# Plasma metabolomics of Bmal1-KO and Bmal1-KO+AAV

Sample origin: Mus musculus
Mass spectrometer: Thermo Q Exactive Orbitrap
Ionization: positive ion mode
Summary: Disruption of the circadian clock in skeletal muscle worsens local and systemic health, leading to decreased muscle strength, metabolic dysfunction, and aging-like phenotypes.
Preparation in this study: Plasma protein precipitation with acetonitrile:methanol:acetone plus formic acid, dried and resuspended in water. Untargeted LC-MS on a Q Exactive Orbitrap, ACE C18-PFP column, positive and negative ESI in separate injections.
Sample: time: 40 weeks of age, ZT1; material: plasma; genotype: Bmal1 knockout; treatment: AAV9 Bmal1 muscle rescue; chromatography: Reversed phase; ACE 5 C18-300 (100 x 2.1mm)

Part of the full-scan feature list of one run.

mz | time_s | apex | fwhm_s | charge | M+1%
117.057 | 697 | 1.5e5 | 3 | - | -
279.092 | 697 | 8.1e5 | 3 | 1 | 23
350.206 | 697 | 3.4e5 | 3 | - | -
675.233 | 697 | 1.4e5 | 1 | 1 | 23
185.046 | 697 | 1.2e5 | 3 | - | -
226.560 | 697 | 1.1e5 | 2 | - | -
147.068 | 698 | 1.8e5 | 2 | - | -
304.140 | 698 | 1.4e5 | 2 | - | -
163.052 | 698 | 1.3e5 | 3 | - | -
151.544 | 698 | 1.2e5 | 2 | - | -
164.534 | 698 | 1.7e5 | 3 | 2 | 26
115.112 | 698 | 1.2e5 | 9 | - | -
119.090 | 699 | 1.7e5 | 90 | - | -
199.987 | 699 | 1.6e5 | 47 | - | -
81.521 | 700 | 3.3e5 | 3 | - | -
102.536 | 700 | 2.6e5 | 89 | - | -
99.081 | 700 | 1.1e5 | 98 | - | -
343.294 | 700 | 4.5e5 | 3 | 1 | 22
227.164 | 700 | 2.9e5 | 4 | 1 | 16
365.276 | 700 | 2.6e5 | 2 | 1 | 23
245.174 | 700 | 3.5e5 | 3 | 1 | 14
172.169 | 700 | 1.6e5 | 3 | 1 | 11
195.138 | 701 | 1.3e5 | 5 | 1 | 15
251.127 | 701 | 1.2e5 | 3 | 1 | 16
185.153 | 702 | 4.4e5 | 6 | 1 | 12
81.521 | 702 | 3.2e5 | 2 | - | -
167.143 | 702 | 2.3e5 | 4 | 1 | 12
207.135 | 702 | 1.8e5 | 3 | 1 | 13
151.075 | 703 | 3.1e5 | 4 | 1 | 9
81.521 | 708 | 3.2e5 | 3 | - | -
560.333 | 708 | 1.3e5 | 3 | 1 | 31
183.138 | 708 | 1.6e5 | 9 | 1 | 12
137.132 | 709 | 6.6e5 | 4 | 1 | 11
81.070 | 709 | 2.2e5 | 4 | 1 | 7
295.225 | 709 | 1.8e5 | 5 | 1 | 20
257.174 | 709 | 1.0e5 | 4 | 1 | 16
73.065 | 709 | 2.4e5 | 1 | - | -
81.521 | 709 | 3.2e5 | 4 | - | -
353.229 | 709 | 1.5e5 | 4 | 1 | 22
289.236 | 710 | 5.2e5 | 3 | 1 | 18
